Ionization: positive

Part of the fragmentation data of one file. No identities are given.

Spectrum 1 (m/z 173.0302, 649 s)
strong (above 20% of base peak): [122.0193 / 132.0037 / 149.9406 / 150.0143]

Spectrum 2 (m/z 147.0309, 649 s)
strong (above 20% of base peak): [145.0353 / 147.0309]
weak (below 20%): [143.0396]

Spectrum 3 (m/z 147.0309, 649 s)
strong (above 20% of base peak): [124.0151]
weak (below 20%): [123.9645 / 142.0257 / 147.0311]

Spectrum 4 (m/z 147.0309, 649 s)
strong (above 20% of base peak): [123.9644 / 124.0150]
weak (below 20%): [142.0256 / 147.0311]

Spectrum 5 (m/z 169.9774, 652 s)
strong (above 20% of base peak): [102.0339 / 110.0201 / 125.9863 / 154.9903 / 167.0129]
weak (below 20%): [84.9598 / 91.0276 / 94.0452 / 97.9914 / 104.0303 / 109.0225 / 111.0202 / 111.0391 / 112.0179 / 113.9637 / 128.9508 / 130.9665 / 132.0036 / 139.0180 / 139.9880 / 141.9587 / 143.0397 / 145.0353 / 147.0310 / 156.9907 / 158.9614 / 169.9774]

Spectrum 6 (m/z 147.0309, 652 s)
strong (above 20% of base peak): [124.0150]
weak (below 20%): [123.9644 / 142.0256 / 147.0309]

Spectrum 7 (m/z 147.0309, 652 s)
strong (above 20% of base peak): [124.0150]
weak (below 20%): [123.9645 / 142.0256 / 147.0310]

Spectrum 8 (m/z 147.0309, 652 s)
strong (above 20% of base peak): [123.9644 / 124.0150]
weak (below 20%): [142.0256 / 147.0310]

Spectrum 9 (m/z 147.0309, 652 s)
strong (above 20% of base peak): [124.0150]
weak (below 20%): [142.0256]

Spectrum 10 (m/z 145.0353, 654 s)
strong (above 20% of base peak): [145.0353]
weak (below 20%): [143.0397]

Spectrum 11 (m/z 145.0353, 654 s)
strong (above 20% of base peak): [121.9663 / 122.0193]
weak (below 20%): [97.0077 / 145.0354]

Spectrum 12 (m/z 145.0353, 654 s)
strong (above 20% of base peak): [122.0193]
weak (below 20%): [121.9663 / 145.0354]

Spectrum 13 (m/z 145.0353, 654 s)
strong (above 20% of base peak): [121.9663 / 122.0193]
weak (below 20%): [62.9292]

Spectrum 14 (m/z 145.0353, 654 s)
strong (above 20% of base peak): [122.0193]
weak (below 20%): [97.0077 / 121.9663]

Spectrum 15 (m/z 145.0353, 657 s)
strong (above 20% of base peak): [122.0193]
weak (below 20%): [97.0077 / 121.9663]

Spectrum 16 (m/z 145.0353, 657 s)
strong (above 20% of base peak): [122.0193]
weak (below 20%): [97.0077 / 121.9663]

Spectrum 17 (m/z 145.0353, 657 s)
strong (above 20% of base peak): [121.9663 / 122.0194]
weak (below 20%): [62.9293]

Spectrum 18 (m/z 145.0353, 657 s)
strong (above 20% of base peak): [121.9662 / 122.0193]

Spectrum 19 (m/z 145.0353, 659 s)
strong (above 20% of base peak): [121.9662 / 122.0192]

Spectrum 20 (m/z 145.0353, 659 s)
strong (above 20% of base peak): [122.0193]
weak (below 20%): [97.0076 / 121.9663]

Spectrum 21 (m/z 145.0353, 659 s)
strong (above 20% of base peak): [122.0192]
weak (below 20%): [121.9662]

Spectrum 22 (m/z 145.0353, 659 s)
strong (above 20% of base peak): [121.9662 / 122.0193]
weak (below 20%): [62.9292]

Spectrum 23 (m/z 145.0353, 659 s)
strong (above 20% of base peak): [122.0192]
weak (below 20%): [121.9663]
